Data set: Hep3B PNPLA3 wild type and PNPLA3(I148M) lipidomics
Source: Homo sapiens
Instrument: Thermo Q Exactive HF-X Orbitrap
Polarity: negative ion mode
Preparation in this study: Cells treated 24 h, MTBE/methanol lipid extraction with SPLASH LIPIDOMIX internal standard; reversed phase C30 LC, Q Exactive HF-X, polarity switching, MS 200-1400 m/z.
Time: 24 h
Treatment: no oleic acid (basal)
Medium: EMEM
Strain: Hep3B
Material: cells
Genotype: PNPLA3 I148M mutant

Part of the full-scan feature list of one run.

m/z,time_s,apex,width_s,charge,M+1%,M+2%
795.636,801,9.4e4,14,-,-,-
811.579,801,9.0e4,19,1,59,-
841.627,801,6.4e4,12,-,-,-
1102.541,801,4.7e4,14,-,-,-
830.155,801,4.4e4,9,-,-,-
743.591,801,3.8e4,17,-,-,-
957.569,802,1.5e5,6,1,48,-
801.571,802,1.1e5,17,-,-,-
901.586,802,8.7e4,16,-,-,-
344.979,802,7.4e4,150,-,-,-
1029.540,802,3.4e4,13,-,-,-
622.541,803,5.9e4,5,-,-,-
888.541,803,4.0e4,10,-,-,-
873.670,803,4.0e4,11,-,-,-
794.632,804,3.2e5,24,-,-,-
862.598,804,1.1e5,16,1,63,-
1277.809,804,5.5e4,6,1,98,50
831.504,804,3.9e4,7,-,-,-
1002.521,804,3.8e4,12,-,-,-
842.535,805,1.3e5,9,1,71,-
742.635,805,4.8e4,5,-,-,-
877.582,805,9.6e4,7,-,-,-
910.520,805,4.5e4,7,-,-,-
787.533,805,4.0e4,21,-,-,-
822.527,806,7.4e4,9,1,57,-
1096.524,806,4.9e4,12,-,-,-
1150.747,807,2.3e5,8,1,81,26
869.610,807,6.1e4,26,-,-,-
1008.539,807,5.7e4,9,-,-,-
667.514,807,3.6e4,20,-,-,-
629.481,808,4.3e4,5,-,-,-
671.465,808,4.3e4,68,-,-,-
697.472,808,4.1e4,6,-,-,-
853.579,809,5.6e4,27,-,-,-
1421.812,809,5.0e4,6,1,81,-
1030.705,810,6.0e4,8,1,61,-
1166.744,810,4.2e4,5,1,82,-
848.543,811,7.0e4,6,1,39,-
1454.874,811,3.9e4,5,1,85,-
860.561,813,1.1e5,9,1,54,-
894.624,813,7.4e4,31,-,-,-
1078.727,813,6.1e4,7,1,70,-
808.578,813,4.2e4,7,-,-,-
704.524,813,1.5e5,7,1,43,-
1192.716,813,6.8e4,7,1,67,-
906.623,815,1.7e5,13,1,55,-
655.496,815,4.1e4,15,-,-,-
269.212,816,3.5e4,17,-,-,-
824.543,817,1.4e5,17,1,58,-
842.647,817,7.0e4,21,-,-,-
674.514,817,4.5e4,8,-,-,-
809.568,817,3.4e4,8,-,-,-
762.566,818,3.2e5,18,1,48,-
887.583,818,2.2e5,23,-,-,-
941.613,818,1.3e5,7,1,63,-
636.519,818,6.3e4,5,-,-,-
906.539,818,4.6e4,8,-,-,-
610.542,818,4.6e4,5,-,-,-
892.531,818,4.1e4,16,-,-,-
860.546,819,1.4e5,6,1,48,-
882.543,819,7.3e4,8,-,-,-
902.556,819,3.6e4,13,-,-,-
568.531,820,2.4e5,7,1,50,14
912.596,820,1.4e5,22,1,65,-
1464.894,820,8.0e4,6,-,-,-
926.602,820,6.3e4,21,-,-,-
835.580,820,4.5e4,15,-,-,-
980.584,820,4.5e4,16,-,-,-
857.563,820,4.4e4,6,-,-,-
831.643,820,4.1e4,12,-,-,-
904.531,821,2.7e5,9,1,45,-
898.515,821,1.7e5,8,1,45,-
841.648,821,1.3e5,18,-,-,-
866.517,821,9.8e4,9,1,58,-
966.502,821,7.6e4,7,1,66,-
1542.146,821,7.4e4,6,1,72,-
1022.554,821,6.0e4,14,1,62,-
928.533,821,5.3e4,7,-,-,-
853.525,821,4.8e4,7,-,-,-
860.498,821,4.8e4,10,1,70,-
774.801,821,4.4e4,5,-,-,-
932.572,821,4.3e4,18,-,-,-
784.587,821,4.1e4,20,-,-,-
312.172,821,3.9e4,70,-,-,-
762.386,821,3.9e4,5,-,-,-
731.504,821,3.5e4,8,-,-,-
883.550,822,4.8e4,10,-,-,-
852.517,822,4.7e4,7,-,-,-
768.172,822,4.6e4,9,-,-,-
1244.750,822,3.9e4,5,-,-,-
1538.120,822,3.8e4,5,-,-,-
972.519,823,8.2e4,7,1,72,-
993.585,823,5.9e4,20,-,-,-
285.207,823,3.9e4,41,-,-,-
1040.505,823,3.7e4,6,-,-,-
727.601,823,3.6e4,54,-,-,-
212.979,823,3.0e5,278,-,-,-
924.595,823,2.7e5,19,-,-,-
807.576,823,2.1e5,8,1,31,-
948.550,823,5.9e4,20,1,69,-
1004.691,823,5.1e4,6,1,96,-
1060.571,823,4.7e4,15,-,-,-
950.610,824,1.0e5,19,1,57,-
895.627,824,4.9e4,34,-,-,-
954.568,825,1.2e5,23,1,49,-
992.583,825,9.1e4,13,-,-,-
840.615,825,4.0e4,25,-,-,-
930.545,825,4.0e4,7,-,-,-
925.599,826,1.6e5,21,-,-,-
1016.537,826,4.7e4,22,-,-,-
1367.841,827,1.4e5,6,1,64,39
903.599,827,1.0e5,7,1,62,-
1133.704,827,6.1e4,7,1,52,-
212.965,827,4.5e4,29,-,-,-
986.565,827,4.0e4,8,1,58,-
793.580,828,2.3e5,12,-,-,-
876.578,828,4.2e4,12,-,-,-
1180.759,829,6.1e4,8,1,70,49
1261.815,829,4.0e4,4,-,-,-
954.507,829,3.7e4,8,-,-,-
886.520,830,9.8e4,7,1,48,-
888.583,830,7.9e4,25,-,-,-
880.503,830,6.7e4,6,1,44,-
1399.867,830,6.6e4,6,-,-,-
1097.861,830,4.4e4,34,-,-,-
539.505,830,3.7e4,54,-,-,-
948.491,830,3.7e4,8,-,-,-
356.144,830,3.6e4,15,-,-,-
818.536,830,2.5e5,6,1,48,-
1095.853,830,1.9e5,11,-,-,-
777.634,830,1.6e5,39,-,-,-
288.936,830,5.6e4,39,-,-,-
737.581,830,5.5e4,53,-,-,-
1075.885,830,4.5e4,10,1,77,-
864.529,830,3.6e4,6,-,-,-
838.598,831,1.9e5,18,1,52,-
869.611,831,1.1e5,17,-,-,-
888.626,831,7.7e4,7,1,54,-
744.596,831,4.9e4,9,-,-,-
496.482,831,4.4e4,53,-,-,-
486.003,831,4.3e4,14,-,-,-
1104.746,831,3.8e4,8,-,-,-
848.543,832,1.6e5,7,1,54,-
594.547,832,1.6e5,6,1,35,-
1014.711,832,8.2e4,6,1,39,-
742.632,832,6.3e4,43,-,-,-
214.503,832,5.8e4,10,-,-,-
1400.871,832,4.8e4,5,-,-,-
1480.890,832,4.3e4,9,1,64,-
1438.879,833,1.5e5,6,1,92,38
662.535,833,8.7e4,6,1,43,-
1247.309,833,5.0e4,9,-,-,-
916.532,833,5.0e4,9,-,-,-
223.028,833,4.1e4,11,-,-,-
864.615,834,9.5e4,26,1,53,-
1248.310,834,7.6e4,9,1,113,71
1218.733,834,6.8e4,6,1,67,-
868.606,835,2.4e5,16,-,-,-
564.536,835,2.3e5,6,1,39,-
600.513,835,2.3e5,6,1,36,34
627.532,835,1.6e5,7,1,39,-
807.587,835,8.2e4,4,-,-,-
1315.294,835,4.5e4,8,1,102,90
870.623,836,1.3e5,35,-,-,-
724.522,836,5.5e4,7,-,-,-
725.522,836,4.2e4,5,-,-,-
749.501,836,4.0e4,6,-,-,-
888.677,836,3.6e4,7,-,-,-
764.581,837,1.8e5,23,1,50,-
248.973,838,2.0e5,119,-,-,-
1341.826,839,5.6e4,11,-,-,-
300.097,841,1.1e5,39,-,-,-
220.877,841,6.9e4,32,-,-,-
221.879,841,3.9e4,41,-,-,-
1235.800,841,1.3e5,6,1,67,-
316.948,841,9.0e4,37,-,-,-
1342.830,841,5.7e4,11,-,-,-
520.910,841,4.1e4,17,-,-,-
452.923,841,4.1e4,25,-,-,-
720.591,841,3.8e4,37,-,-,-
1373.851,841,3.7e4,6,-,-,-
224.880,841,3.6e4,28,-,-,-
384.935,843,1.7e5,22,-,-,-
692.545,843,5.1e4,6,-,-,-
430.069,843,4.4e4,27,-,-,-
514.893,843,3.7e4,28,-,-,-
1017.838,843,3.6e4,19,-,-,-
348.954,843,3.4e4,29,-,-,-
271.016,843,1.7e5,26,-,-,-
228.906,843,1.5e5,18,-,-,-
232.986,843,1.0e5,27,-,-,-
264.934,843,7.4e4,36,-,-,-
378.918,843,6.9e4,29,-,-,-
929.614,843,6.6e4,6,1,68,-
219.878,843,5.7e4,29,-,-,-
862.607,843,5.4e4,8,1,50,-
624.558,843,5.0e4,7,-,-,-
329.033,844,2.0e5,35,-,-,-
314.112,844,4.6e4,21,-,-,-
868.654,844,3.5e4,6,1,66,-
